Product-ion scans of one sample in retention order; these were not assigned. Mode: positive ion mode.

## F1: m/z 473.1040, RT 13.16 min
109.1028;9 116.0547;26 117.0654;9 128.1470;9 135.0042;10
136.1107;9 164.0714;9 172.1168;32 173.1306;8 199.0416;10
200.9515;20 217.1087;8 226.1118;7 226.9505;17 234.9834;8
243.1467;8 270.9813;28 288.0293;11 336.9349;7 370.2431;7
405.3052;7 432.0768;8 432.3539;7 435.2804;7 442.2337;9
458.4337;7 467.4902;10 470.3259;8 470.4740;7 471.1028;74
471.2426;24 471.3423;31 471.4733;12 473.0991;100

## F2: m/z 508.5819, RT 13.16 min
150.1284;12 215.1572;5 243.1249;7 250.2138;5 264.2634;5
270.3184;6 273.1430;6 315.9068;7 330.3191;5 332.8087;5
361.1701;5 375.2149;7 381.2994;5 433.4098;6 437.1717;6
437.2761;6 441.3260;5 445.7478;5 446.3110;5 453.7754;7
463.3214;5 463.5013;5 466.3764;6 467.3063;5 474.3007;5
492.5658;7 505.3760;5 505.4547;6 506.3339;5 506.3828;5
506.4766;6 506.5444;5 508.5822;100

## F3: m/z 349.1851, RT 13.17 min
184.0732;14 236.9338;8 262.9160;5 264.2957;7 266.2730;7
281.9053;9 306.2508;8 307.1710;6 334.1607;7 346.7259;4
347.0335;4 347.3302;4 347.4192;6 349.1828;100

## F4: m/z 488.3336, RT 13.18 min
116.0534;10 137.1165;13 158.9674;12 226.9497;20 236.9369;11
268.0296;9 282.9757;10 303.0517;10 308.9560;9 352.8998;11
354.0123;11 359.2816;11 364.9889;10 398.0620;11 419.0341;11
430.7954;11 431.3353;9 445.3442;12 447.2756;10 448.0156;11
448.3611;11 463.8314;9 467.3268;10 485.1099;11 485.3807;10
485.4903;13 486.1306;15 486.3726;10 486.8172;10 488.3326;100

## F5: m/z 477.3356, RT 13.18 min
128.1470;11 136.9791;7 226.9434;8 260.0776;6 270.9790;23
271.9767;7 275.9096;6 287.0208;8 290.1040;6 293.1934;8
310.3112;6 323.2539;8 342.0356;6 394.3028;6 433.3022;7
434.3136;7 434.9985;6 435.3249;8 436.2444;6 437.3031;7
439.1361;19 440.1396;6 445.3321;6 455.3709;9 457.4117;6
459.3191;6 462.3924;7 464.1743;7 466.8365;7 474.1188;7
474.4045;8 475.0957;18 475.1400;7 475.3190;88 475.3811;12
477.3356;100

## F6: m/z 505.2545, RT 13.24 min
95.0521;2 98.9862;2 117.0891;2 135.0018;2 149.1303;2
150.1236;3 215.1485;2 257.0726;2 268.1600;2 289.1418;6
290.1453;2 351.2729;2 360.3235;2 388.8406;2 390.2468;2
437.2662;100 437.4517;2 438.2703;36 438.3752;2 439.2741;10
440.2773;2 441.1406;2 447.2971;2 448.4074;2 455.2774;4
456.3057;2 460.3405;2 462.3720;3 463.2358;2 465.3456;2
502.3269;2 502.4351;3 503.1952;2 503.2934;3 503.3613;2
503.4389;2

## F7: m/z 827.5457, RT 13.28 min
157.1035;5 171.0056;6 172.1264;4 184.0736;22 216.9210;4
265.2217;4 289.1453;4 301.1386;6 335.0597;3 348.8784;4
377.2684;4 413.2654;100 414.2677;45 415.2644;5 435.4670;3
437.2650;36 438.2677;5 439.2699;8 439.3045;4 453.2935;4
455.2899;5 457.3049;3 475.3836;8 489.4039;4 491.4560;4
618.6127;4 642.5815;5 678.9134;4 721.4749;4 757.5160;9
766.5685;4 779.5897;5 824.5401;5 825.5624;5 825.6319;6
825.6827;4

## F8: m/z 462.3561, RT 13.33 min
131.1631;5 135.1104;6 137.1141;5 150.1272;48 151.1315;7
152.1370;5 166.0889;6 172.1160;7 179.1925;5 200.1352;5
200.9525;5 216.9181;4 226.9474;5 255.9345;4 265.2704;4
270.9791;5 291.1454;4 295.1149;6 329.0470;5 337.2636;4
362.9346;5 377.9452;4 393.2047;5 393.3033;6 411.3655;5
416.3778;5 420.2977;4 431.2992;6 459.2989;3 459.3287;4
459.3717;4 460.1083;16 460.3249;5 460.3968;5 460.4981;5
462.3515;100

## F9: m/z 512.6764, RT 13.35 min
128.9548;16 150.1333;15 156.1373;13 172.1187;11 173.9906;12
200.2001;11 200.9586;11 226.9480;10 237.2280;12 267.1864;15
282.3132;12 284.2828;13 299.1666;11 334.3097;12 378.9946;12
379.9134;13 453.7924;11 468.3082;12 471.1098;21 471.3670;16
475.3155;12 509.5052;24 509.5367;14 509.5837;49 510.3423;13
510.4084;15 510.5029;15 510.5839;35 510.8266;12 512.6751;100

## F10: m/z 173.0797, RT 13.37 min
113.0374;10 134.0991;6 135.1058;19 141.9805;10 156.0801;4
170.8313;5 173.0785;100

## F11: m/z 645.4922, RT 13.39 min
108.0866;4 136.1069;4 150.1259;13 151.1323;3 217.0970;3
226.9515;3 297.2110;4 304.9808;3 306.8989;3 318.0007;3
359.2249;3 376.8666;3 380.9614;3 449.2546;3 464.2899;3
471.1182;6 482.3703;3 489.2043;3 510.9434;3 511.9224;3
542.9230;3 599.5160;4 601.3804;3 608.4012;4 614.3929;4
619.0734;3 624.0499;4 628.4176;4 642.3382;5 642.4088;4
642.5367;5 642.5893;9 642.6358;5 643.4346;10 643.5911;7
645.4903;100

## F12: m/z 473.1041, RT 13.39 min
107.0504;9 116.0537;9 118.0497;8 128.1420;8 134.9992;7
142.1608;8 150.1235;7 163.0711;8 172.1140;37 173.1189;13
174.1087;8 200.9516;13 213.2440;9 228.9064;9 257.1044;7
270.9662;7 286.0362;29 308.2933;10 310.3041;8 336.9289;13
363.2153;7 381.3771;8 382.3610;10 382.7892;9 404.9687;7
426.4278;7 429.2820;18 439.2795;6 470.2783;6 470.4581;9
470.9993;7 471.1030;100 471.2568;8 471.2961;6 471.3276;6
473.0991;74

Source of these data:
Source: Streptococcus mutans
Acquired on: maXis
Preparation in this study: Biofilm ethyl acetate extraction, then acetonitrile/methanol; UHPLC Kinetex C18 with maXis qTOF, positive ESI, m/z 100-2000, data-dependent MS/MS.
Sample: material: biofilm extract
Study: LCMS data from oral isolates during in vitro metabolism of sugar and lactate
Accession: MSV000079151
